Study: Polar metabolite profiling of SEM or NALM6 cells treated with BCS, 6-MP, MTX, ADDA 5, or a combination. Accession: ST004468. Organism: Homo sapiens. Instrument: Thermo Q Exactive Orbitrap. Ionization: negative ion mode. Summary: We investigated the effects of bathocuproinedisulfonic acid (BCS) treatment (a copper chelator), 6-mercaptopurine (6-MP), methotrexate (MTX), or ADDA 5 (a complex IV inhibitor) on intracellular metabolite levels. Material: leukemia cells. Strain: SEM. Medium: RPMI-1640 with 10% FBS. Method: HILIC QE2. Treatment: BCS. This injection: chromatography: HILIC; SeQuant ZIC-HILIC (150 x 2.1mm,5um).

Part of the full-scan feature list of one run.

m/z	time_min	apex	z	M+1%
455.041	8.06	2.8e5	-	-
318.064	8.06	2.1e5	-	-
379.069	8.06	2.0e5	-	-
563.950	8.06	1.8e5	-	-
345.028	8.06	1.8e5	-	-
229.987	8.08	1.6e6	-	-
362.085	8.08	9.2e5	-	-
245.972	8.08	7.0e5	-	-
274.000	8.08	6.1e5	-	-
275.980	8.08	5.8e5	-	-
260.993	8.08	5.6e5	-	-
303.975	8.08	5.4e5	-	-
273.977	8.08	5.0e5	-	-
397.964	8.08	4.6e5	-	-
290.100	8.08	3.4e5	-	-
261.981	8.08	2.9e5	-	-
410.961	8.08	2.4e5	-	-
394.939	8.08	2.4e5	-	-
231.032	8.08	2.3e5	-	-
319.079	8.08	2.2e5	-	-
232.974	8.08	1.9e5	-	-
394.944	8.08	1.7e5	-	-
123.058	8.08	5.5e5	-	-
153.068	8.08	5.1e5	-	-
291.053	8.10	1.9e6	-	-
337.059	8.11	2.1e6	-	-
87.009	8.11	1.7e6	-	-
369.014	8.11	1.7e6	-	-
306.052	8.11	1.5e6	-	-
320.063	8.11	1.4e6	1	13
255.233	8.11	7.9e5	1	13
229.959	8.11	6.8e5	-	-
276.988	8.11	6.8e5	-	-
355.052	8.11	6.1e5	-	-
222.063	8.11	5.9e5	-	-
336.063	8.11	5.6e5	-	-
376.051	8.11	5.1e5	-	-
245.039	8.11	4.7e5	-	-
287.052	8.11	4.2e5	-	-
402.992	8.11	4.1e5	-	-
341.975	8.11	3.9e5	-	-
302.052	8.11	3.7e5	-	-
275.013	8.11	3.6e5	-	-
426.938	8.11	3.2e5	-	-
121.042	8.11	2.7e5	-	-
292.068	8.11	2.6e5	-	-
230.068	8.11	2.6e5	-	-
403.556	8.11	2.6e5	-	-
275.022	8.11	2.2e5	-	-
366.971	8.11	2.0e5	-	-
247.047	8.11	1.9e5	-	-
362.994	8.11	1.8e5	-	-
265.057	8.11	1.8e5	-	-
263.041	8.11	1.7e5	-	-
109.042	8.13	7.5e5	-	-
261.062	8.18	1.0e6	-	-
277.037	8.18	4.1e5	-	-
365.084	8.18	2.5e5	1	17
363.038	8.18	2.3e6	1	11
291.053	8.18	1.6e6	1	7
373.070	8.18	1.4e6	1	15
381.049	8.18	1.3e6	1	13
369.014	8.18	1.3e6	-	-
138.003	8.18	7.5e5	-	-
364.992	8.18	7.3e5	-	-
320.063	8.18	6.9e5	-	-
323.063	8.18	6.2e5	1	15
349.039	8.18	6.0e5	1	18
263.058	8.18	5.8e5	-	-
255.233	8.18	5.8e5	-	-
362.042	8.18	5.6e5	-	-
346.078	8.18	5.5e5	-	-
229.959	8.18	4.9e5	-	-
378.049	8.18	4.4e5	-	-
283.265	8.18	4.3e5	-	-
290.057	8.18	4.3e5	-	-
157.063	8.18	4.2e5	-	-
367.070	8.18	4.1e5	-	-
291.084	8.18	4.0e5	-	-
446.991	8.18	3.9e5	1	19
353.054	8.18	3.8e5	-	-
362.054	8.18	3.8e5	-	-
372.074	8.18	3.8e5	-	-
380.065	8.18	3.6e5	-	-
365.054	8.18	3.0e5	-	-
291.072	8.18	3.0e5	1	17
402.992	8.18	2.9e5	-	-
247.063	8.18	2.9e5	-	-
246.062	8.18	2.7e5	-	-
380.053	8.18	2.6e5	-	-
477.070	8.18	2.6e5	-	-
305.024	8.18	2.4e5	-	-
305.033	8.18	2.4e5	-	-
382.966	8.18	2.3e5	-	-
349.014	8.18	2.1e5	-	-
123.016	8.18	2.1e5	-	-
305.052	8.18	2.0e5	-	-
403.556	8.18	1.9e5	-	-
303.036	8.18	1.8e5	1	32
219.176	8.18	1.7e5	-	-
433.080	8.18	1.6e5	-	-
327.057	8.23	5.3e5	-	-
229.987	8.25	6.0e5	-	-
350.976	8.25	2.3e5	-	-
336.062	8.26	2.3e6	-	-
339.074	8.26	1.5e6	1	8
173.010	8.26	1.4e6	-	-
291.053	8.26	1.2e6	-	-
195.052	8.26	1.2e6	-	-
202.056	8.26	9.5e5	-	-
309.054	8.26	6.0e5	1	16
262.062	8.26	4.9e5	-	-
155.994	8.26	4.1e5	-	-
353.009	8.26	4.1e5	1	18
276.987	8.26	4.1e5	-	-
229.959	8.26	3.9e5	-	-
345.075	8.26	3.7e5	-	-
246.062	8.26	3.5e5	-	-
338.078	8.26	3.4e5	-	-
293.069	8.26	3.4e5	-	-
305.024	8.26	3.1e5	-	-
153.032	8.26	2.9e5	-	-
185.970	8.26	2.7e5	-	-
247.063	8.26	2.5e5	-	-
290.057	8.26	2.5e5	-	-
418.996	8.26	2.2e5	-	-
108.005	8.26	2.0e5	-	-
352.070	8.26	1.9e5	-	-
249.042	8.26	1.9e5	-	-
790.940	8.26	1.7e5	-	-
211.002	8.28	8.5e5	-	-
160.993	8.28	5.4e5	-	-
143.000	8.28	4.6e5	-	-
155.002	8.28	3.7e5	-	-
323.008	8.35	4.3e5	1	10
308.067	8.36	2.6e6	-	-
320.998	8.36	2.5e6	-	-
263.058	8.36	2.0e6	1	6
341.019	8.36	1.8e6	1	7
327.057	8.36	1.6e6	-	-
316.991	8.36	1.4e6	1	11
313.023	8.36	1.2e6	-	-
291.084	8.36	1.2e6	-	-
349.039	8.36	1.1e6	1	14
664.119	8.36	7.8e5	-	-
321.045	8.36	7.1e5	-	-
255.233	8.36	6.2e5	-	-
487.040	8.36	5.5e5	-	-
276.988	8.36	5.0e5	-	-
247.046	8.36	4.8e5	-	-
295.013	8.36	4.7e5	-	-
343.034	8.36	3.5e5	-	-
459.045	8.36	3.4e5	-	-
329.073	8.36	3.4e5	-	-
322.995	8.36	3.1e5	-	-
371.029	8.36	2.8e5	-	-
351.055	8.36	2.7e5	-	-
291.008	8.36	2.6e5	-	-
370.017	8.36	2.3e5	-	-
353.019	8.36	2.2e5	-	-
355.052	8.38	4.4e5	-	-
226.997	8.41	1.6e6	-	-
228.994	8.41	4.8e5	-	-
257.982	8.43	2.4e6	-	-
263.058	8.43	1.6e6	-	-
291.053	8.43	6.6e5	-	-
369.014	8.43	5.4e5	-	-
349.040	8.43	5.2e5	-	-
364.992	8.43	5.2e5	-	-
259.985	8.43	4.1e5	-	-
260.993	8.43	3.5e5	-	-
665.123	8.43	1.7e5	-	-
315.034	8.43	1.6e5	-	-
357.058	8.47	4.6e5	-	-
226.997	8.48	1.8e6	-	-
281.051	8.48	1.2e6	-	-
262.057	8.48	1.1e6	-	-
353.054	8.48	8.9e5	1	15
348.058	8.48	8.6e5	1	25
286.057	8.48	5.8e5	1	21
255.233	8.48	5.7e5	1	24
335.018	8.48	5.2e5	-	-
293.052	8.48	4.3e5	-	-
378.049	8.48	3.0e5	-	-
259.057	8.48	2.8e5	-	-
273.062	8.48	2.8e5	-	-
334.059	8.48	2.8e5	-	-
259.046	8.48	2.6e5	-	-
352.058	8.48	2.2e5	-	-
255.063	8.48	2.1e5	-	-
318.084	8.48	2.0e5	-	-
236.998	8.48	2.0e5	-	-
261.073	8.48	2.0e5	-	-
335.063	8.48	2.0e5	-	-
376.051	8.48	1.9e5	-	-
331.029	8.48	1.9e5	-	-
248.078	8.48	1.8e5	-	-
347.063	8.48	1.7e5	-	-
319.079	8.48	1.7e5	-	-
310.999	8.48	1.7e5	-	-
